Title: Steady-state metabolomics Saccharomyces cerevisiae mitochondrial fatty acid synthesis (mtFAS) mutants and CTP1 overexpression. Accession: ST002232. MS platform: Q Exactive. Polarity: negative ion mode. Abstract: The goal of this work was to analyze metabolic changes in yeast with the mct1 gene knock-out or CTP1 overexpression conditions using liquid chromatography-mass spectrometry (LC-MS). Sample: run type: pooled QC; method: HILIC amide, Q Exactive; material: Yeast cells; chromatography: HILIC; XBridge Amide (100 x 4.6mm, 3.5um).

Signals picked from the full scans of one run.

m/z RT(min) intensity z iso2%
179.056 7.75 4.9e6 1 -
89.025 7.75 4.4e6 1 -
116.929 7.75 3.5e6 - -
130.088 7.75 3.4e6 - -
308.098 7.75 3.3e6 1 -
106.041 7.75 3.2e6 - -
113.025 7.75 2.6e6 1 -
71.014 7.75 2.6e6 - -
123.902 7.75 2.3e6 - -
161.046 7.75 1.3e6 - -
101.025 7.75 1.1e6 - -
179.056 7.77 1.3e6 - -
367.105 7.78 4.4e6 - -
123.902 7.78 2.2e6 - -
116.929 7.80 4.0e6 - -
223.798 7.80 2.9e6 - -
123.902 7.80 2.9e6 - -
221.800 7.80 2.3e6 - -
225.796 7.80 1.6e6 - -
366.109 7.80 1.1e6 - -
106.041 7.81 7.1e6 1 -
148.044 7.81 2.9e6 - -
109.041 7.81 1.9e6 - -
83.025 7.81 1.8e6 - -
85.004 7.81 1.4e6 - -
89.025 7.81 1.4e6 - -
91.030 7.81 1.3e6 - -
215.033 7.81 2.0e6 - -
179.056 7.81 1.1e6 - -
367.105 7.82 3.0e6 - -
136.863 7.82 1.4e6 - -
221.800 7.82 1.3e6 - -
134.895 7.82 1.1e6 - -
116.929 7.84 2.4e6 - -
106.041 7.84 2.1e6 - -
215.033 7.84 1.5e6 - -
148.044 7.84 1.3e6 - -
123.902 7.86 1.3e6 - -
85.004 7.87 1.4e6 - -
132.868 7.88 5.3e6 - -
83.025 7.89 1.4e6 - -
132.868 7.90 5.8e6 - -
134.895 7.90 1.8e6 - -
367.105 7.91 2.5e6 1 -
223.798 7.91 2.0e6 - -
221.800 7.91 1.5e6 - -
134.865 7.91 3.4e6 - -
116.929 7.91 3.2e6 - -
130.088 7.91 2.5e6 - -
136.863 7.91 1.5e6 - -
164.072 7.91 1.3e6 - -
134.036 7.92 1.2e6 1 -
90.010 7.92 1.1e6 1 8
109.041 7.92 3.0e6 1 -
83.025 7.92 2.1e6 - -
91.030 7.92 1.7e6 - -
98.025 7.92 1.5e6 - -
148.044 7.92 1.4e6 - -
85.004 7.92 1.3e6 - -
122.036 7.92 1.3e6 - -
148.052 7.92 1.1e6 - -
132.057 7.92 1.1e6 - -
132.868 7.95 6.9e6 - -
134.866 7.95 4.5e6 - -
123.902 7.95 2.2e6 - -
134.895 7.95 1.3e6 - -
101.000 7.96 1.3e6 - -
83.025 7.97 1.6e6 - -
117.020 7.97 1.4e6 - -
399.096 7.97 1.2e6 1 6
134.865 7.98 6.9e6 - -
123.902 7.98 4.6e6 - -
116.929 7.98 3.7e6 - -
130.088 7.98 3.4e6 - -
136.863 7.98 3.0e6 - -
223.798 7.98 2.8e6 - -
134.895 7.98 2.7e6 - -
221.800 7.98 2.3e6 - -
225.796 7.98 1.7e6 - -
111.020 7.98 1.3e6 - -
125.900 7.98 1.3e6 - -
194.906 7.98 1.2e6 - -
98.025 7.99 1.2e6 - -
83.025 8.00 3.0e6 - -
109.041 8.00 2.2e6 1 -
117.019 8.00 1.7e6 - -
90.010 8.00 1.6e6 - -
91.030 8.00 1.6e6 1 -
122.036 8.00 1.5e6 - -
130.041 8.00 1.2e6 - -
131.037 8.00 1.2e6 - -
132.057 8.00 1.2e6 - -
92.026 8.00 1.1e6 - -
125.900 8.03 1.8e6 - -
146.926 8.03 1.5e6 - -
123.902 8.04 8.0e6 - -
116.929 8.04 6.2e6 - -
136.863 8.04 5.3e6 - -
223.798 8.04 5.1e6 - -
130.088 8.04 4.8e6 1 -
221.800 8.04 3.9e6 - -
134.895 8.04 3.8e6 - -
225.796 8.04 2.9e6 - -
125.900 8.04 2.7e6 - -
106.041 8.04 2.3e6 - -
194.906 8.04 2.0e6 - -
214.833 8.04 2.0e6 - -
212.835 8.04 2.0e6 - -
265.044 8.04 1.8e6 1 -
139.897 8.04 1.6e6 - -
111.020 8.04 1.5e6 1 -
164.072 8.04 1.3e6 1 -
130.931 8.04 1.2e6 - -
127.898 8.04 1.2e6 - -
136.892 8.04 1.2e6 - -
135.971 8.04 1.1e6 - -
146.966 8.04 1.5e6 - -
109.041 8.04 1.3e6 - -
399.096 8.05 1.8e6 1 -
383.122 8.05 1.3e6 1 -
163.040 8.08 1.7e6 - -
106.041 8.09 2.6e6 - -
116.929 8.10 6.6e6 - -
123.902 8.10 5.2e6 - -
134.895 8.10 5.2e6 - -
130.088 8.10 5.1e6 1 -
223.798 8.10 3.4e6 - -
221.800 8.10 2.5e6 - -
225.796 8.10 1.8e6 - -
136.892 8.10 1.6e6 - -
121.030 8.10 1.5e6 - -
194.906 8.10 1.5e6 - -
212.835 8.10 1.2e6 - -
214.833 8.10 1.2e6 - -
90.010 8.13 1.9e6 1 -
109.041 8.14 2.2e6 1 -
91.030 8.14 1.9e6 - -
101.000 8.16 1.1e6 - -
132.057 8.16 1.5e6 - -
134.036 8.16 1.5e6 1 -
89.025 8.16 5.9e6 - -
109.041 8.16 2.5e6 - -
98.025 8.16 1.4e6 - -
223.798 8.17 8.4e6 - -
196.073 8.17 8.1e6 1 -
136.863 8.17 7.4e6 - -
221.800 8.17 6.5e6 - -
366.109 8.17 5.7e6 - -
292.140 8.17 5.5e6 1 -
225.796 8.17 4.8e6 - -
134.895 8.17 4.3e6 - -
369.120 8.17 3.9e6 - -
214.833 8.17 3.7e6 - -
212.835 8.17 3.3e6 - -
164.072 8.17 3.3e6 - -
360.130 8.17 3.3e6 1 -
424.031 8.17 3.0e6 1 -
125.900 8.17 2.8e6 - -
146.926 8.17 2.8e6 - -
163.908 8.17 2.6e6 - -
130.931 8.17 2.5e6 - -
486.999 8.17 2.4e6 - -
242.960 8.17 2.2e6 - -
135.971 8.17 2.0e6 - -
121.030 8.17 1.9e6 - -
212.093 8.17 1.9e6 - -
139.897 8.17 1.9e6 - -
484.000 8.17 1.8e6 - -
758.047 8.17 1.8e6 - -
117.929 8.17 1.8e6 - -
114.937 8.17 1.7e6 - -
128.036 8.17 1.7e6 - -
194.906 8.17 1.6e6 - -
484.998 8.17 1.5e6 1 -
138.860 8.17 1.5e6 - -
165.906 8.17 1.5e6 1 19
230.827 8.17 1.5e6 - -
216.830 8.17 1.4e6 - -
312.731 8.17 1.3e6 - -
481.000 8.17 1.3e6 - -
148.924 8.17 1.2e6 - -
154.943 8.17 1.2e6 - -
227.793 8.17 1.2e6 - -
399.098 8.17 1.2e6 - -
312.054 8.17 1.1e6 - -
122.036 8.20 1.3e6 - -
71.014 8.20 8.5e6 - -
217.030 8.20 8.2e6 - -
101.025 8.20 7.9e6 - -
135.030 8.20 5.9e6 - -
175.061 8.20 5.2e6 - -
223.798 8.20 5.0e6 - -
181.072 8.20 3.9e6 - -
221.800 8.20 3.4e6 - -
161.046 8.20 3.3e6 - -
85.030 8.20 2.9e6 - -
225.796 8.20 2.7e6 - -
128.036 8.20 1.7e6 - -
111.020 8.20 1.7e6 - -
214.833 8.20 1.5e6 - -
135.971 8.20 1.1e6 - -
83.025 8.22 2.3e6 - -
107.037 8.22 1.4e6 - -
134.036 8.22 1.3e6 - -
278.981 8.23 8.4e6 1 -
123.902 8.23 8.0e6 - -
164.072 8.23 7.4e6 1 -
424.031 8.23 6.4e6 1 -
225.796 8.23 6.3e6 - -
244.119 8.23 6.0e6 - -
175.061 8.23 5.9e6 1 -
486.999 8.23 5.8e6 - -
214.109 8.23 4.6e6 - -
484.998 8.23 4.2e6 - -
212.093 8.23 4.2e6 - -
117.929 8.23 4.0e6 1 -
172.098 8.23 4.0e6 - -
483.999 8.23 3.8e6 - -
128.036 8.23 3.6e6 - -
481.000 8.23 3.5e6 - -
214.833 8.23 3.4e6 - -
212.835 8.23 3.3e6 - -
171.041 8.23 3.2e6 - -
312.731 8.23 3.1e6 - -
146.926 8.23 3.0e6 - -
196.073 8.23 3.0e6 - -
333.130 8.23 2.7e6 - -
125.900 8.23 2.6e6 - -
486.000 8.23 2.5e6 - -
232.119 8.23 2.5e6 - -
163.908 8.23 2.5e6 - -
173.093 8.23 2.5e6 - -
435.198 8.23 2.5e6 - -
226.108 8.23 2.5e6 - -
489.001 8.23 2.4e6 - -
138.860 8.23 2.4e6 - -
274.129 8.23 2.2e6 - -
365.135 8.23 2.1e6 - -
326.124 8.23 2.1e6 - -
139.897 8.23 2.0e6 - -
236.093 8.23 2.0e6 - -
130.931 8.23 1.9e6 - -
188.093 8.23 1.8e6 - -
314.729 8.23 1.8e6 - -
158.082 8.23 1.6e6 - -
227.794 8.23 1.6e6 - -
165.906 8.23 1.6e6 - -
114.934 8.23 1.6e6 - -
242.960 8.23 1.6e6 - -
260.077 8.23 1.5e6 - -
135.971 8.23 1.5e6 - -
310.733 8.23 1.5e6 - -
148.924 8.23 1.4e6 - -
194.949 8.23 1.2e6 - -
353.054 8.23 1.2e6 - -
216.830 8.23 1.2e6 - -
203.083 8.23 1.2e6 - -
83.025 8.24 1.4e6 - -
161.046 8.24 7.3e6 - -
143.035 8.24 7.1e6 - -
85.030 8.24 6.9e6 - -
106.041 8.24 6.2e6 - -
87.009 8.24 5.6e6 - -
131.035 8.24 4.0e6 - -
95.014 8.24 2.8e6 - -
72.993 8.24 2.6e6 - -
71.016 8.24 2.5e6 - -
149.046 8.24 2.2e6 - -
129.020 8.24 1.7e6 - -
99.009 8.24 1.6e6 - -
296.135 8.24 1.3e6 - -
83.025 8.26 5.6e6 - -
109.041 8.26 5.0e6 - -
90.010 8.26 3.2e6 - -
134.036 8.26 3.2e6 - -
107.037 8.26 3.1e6 - -
114.937 8.26 3.0e6 - -
122.036 8.26 3.0e6 - -
132.057 8.26 3.0e6 - -
93.010 8.26 2.4e6 - -
148.052 8.26 2.3e6 - -
120.057 8.26 2.3e6 - -
116.026 8.26 2.2e6 - -
118.041 8.26 2.1e6 - -
120.021 8.26 2.1e6 - -
145.052 8.26 2.1e6 - -
124.052 8.26 2.0e6 - -
92.026 8.26 1.9e6 - -
136.052 8.26 1.9e6 - -
157.052 8.26 1.9e6 - -
98.025 8.26 1.9e6 - -
108.021 8.26 1.9e6 - -
124.015 8.26 1.8e6 - -
107.025 8.26 1.7e6 - -
105.046 8.26 1.7e6 - -
95.025 8.26 1.6e6 - -
177.041 8.26 1.5e6 - -
99.020 8.26 1.4e6 - -
171.068 8.26 1.4e6 - -
159.068 8.26 1.4e6 - -
149.045 8.26 1.4e6 - -
163.063 8.26 1.3e6 - -
194.974 8.26 1.3e6 - -
121.052 8.26 1.3e6 - -
147.031 8.26 1.2e6 - -
121.041 8.26 1.2e6 - -
150.067 8.26 1.1e6 - -
181.072 8.27 6.8e6 - -
484.999 8.27 2.0e6 - -
484.000 8.27 2.0e6 - -
353.054 8.27 1.5e6 - -
226.109 8.27 1.5e6 - -
401.076 8.27 1.3e6 - -
274.130 8.27 1.2e6 - -
241.012 8.27 1.2e6 - -
106.041 8.29 8.6e6 - -
129.020 8.29 3.3e6 - -
99.009 8.29 2.6e6 - -
75.009 8.29 2.3e6 - -
128.036 8.29 2.3e6 1 -
125.025 8.29 2.1e6 - -
109.041 8.29 1.9e6 - -
98.025 8.29 1.6e6 - -
134.036 8.29 1.4e6 - -
97.030 8.29 1.2e6 - -
360.130 8.30 8.3e6 - -
131.035 8.30 6.5e6 1 -
193.035 8.30 6.0e6 1 -
95.014 8.30 5.5e6 1 -
72.993 8.30 4.6e6 - -
149.046 8.30 3.8e6 - -
73.029 8.30 3.0e6 - -
83.014 8.30 2.4e6 - -
171.041 8.30 2.2e6 - -
135.030 8.30 2.1e6 - -
294.119 8.30 1.9e6 - -
103.004 8.30 1.9e6 - -
177.041 8.30 1.9e6 - -
115.004 8.30 1.8e6 - -
163.025 8.30 1.7e6 - -
145.014 8.30 1.7e6 - -
191.020 8.30 1.7e6 - -
105.020 8.30 1.4e6 - -
175.025 8.30 1.4e6 - -
159.030 8.30 1.3e6 - -
111.020 8.30 1.2e6 - -
296.135 8.30 1.1e6 - -
424.032 8.32 7.2e6 - -
333.130 8.32 3.4e6 - -
366.109 8.32 2.8e6 - -
481.001 8.32 2.0e6 - -
401.076 8.32 2.0e6 - -
486.000 8.32 1.7e6 - -
525.115 8.32 1.2e6 - -
83.025 8.34 1.6e6 - -
72.993 8.35 1.6e6 - -
333.130 8.35 8.3e6 1 -
223.798 8.35 7.2e6 - -
123.902 8.35 6.5e6 - -
278.981 8.35 6.2e6 - -
486.999 8.35 5.5e6 - -
214.109 8.35 5.3e6 - -
221.800 8.35 5.2e6 - -
244.119 8.35 4.9e6 1 -
117.929 8.35 4.8e6 - -
172.098 8.35 4.7e6 - -
484.998 8.35 4.1e6 - -
225.796 8.35 3.9e6 - -
484.000 8.35 3.7e6 - -
232.119 8.35 3.4e6 - -
481.000 8.35 3.3e6 - -
219.099 8.35 3.2e6 - -
353.054 8.35 2.9e6 - -
401.076 8.35 2.8e6 - -
179.035 8.35 2.8e6 - -
226.108 8.35 2.6e6 - -
171.041 8.35 2.6e6 - -
274.129 8.35 2.5e6 - -
163.908 8.35 2.4e6 - -
158.082 8.35 2.3e6 - -
486.000 8.35 2.3e6 - -
642.206 8.35 2.3e6 - -
489.001 8.35 2.3e6 - -
212.093 8.35 2.2e6 - -
482.999 8.35 2.1e6 - -
125.900 8.35 2.1e6 - -
114.934 8.35 2.1e6 - -
139.897 8.35 1.8e6 - -
464.121 8.35 1.7e6 - -
212.835 8.35 1.7e6 - -
533.117 8.35 1.6e6 - -
188.093 8.35 1.6e6 - -
236.093 8.35 1.5e6 - -
355.052 8.35 1.4e6 - -
463.123 8.35 1.4e6 - -
118.927 8.35 1.4e6 - -
310.097 8.35 1.4e6 - -
646.202 8.35 1.4e6 - -
641.208 8.35 1.3e6 - -
127.898 8.35 1.3e6 - -
